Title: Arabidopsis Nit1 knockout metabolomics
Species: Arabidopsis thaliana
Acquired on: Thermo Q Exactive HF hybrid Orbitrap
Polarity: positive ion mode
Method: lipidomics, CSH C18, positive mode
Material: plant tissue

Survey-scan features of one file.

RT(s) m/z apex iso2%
720 868.645 1.5e6 -
720 545.509 1.1e6 -
720 902.870 9.9e5 -
720 988.805 9.5e5 -
720 987.806 6.4e5 -
720 447.834 5.0e5 -
721 434.825 1.2e6 -
721 1020.949 7.3e5 40
721 994.933 2.7e6 34
721 1054.799 3.2e6 -
721 749.697 2.6e6 17
721 1054.299 1.3e6 -
721 766.724 1.1e6 17
722 1051.920 2.1e6 34
722 430.377 5.5e5 -
722 840.613 7.6e5 -
722 1024.817 7.2e5 -
722 420.810 6.3e5 -
723 687.682 1.1e6 -
723 902.870 9.5e5 -
723 968.918 6.0e5 -
724 1091.308 2.1e6 -
724 1061.826 1.0e6 -
724 1113.011 2.2e6 37
724 980.939 1.6e6 -
724 339.305 9.4e5 -
725 1008.949 1.6e6 34
725 429.373 1.3e6 -
725 896.675 3.1e6 17
725 1128.317 3.0e6 -
725 448.841 2.9e6 -
725 613.572 2.1e6 13
725 918.902 1.5e6 32
725 947.857 1.1e6 28
725 630.599 6.8e5 -
725 1098.334 5.1e5 -
725 1195.125 4.9e5 -
726 619.619 2.4e6 11
726 681.634 1.8e6 16
726 987.889 9.2e5 -
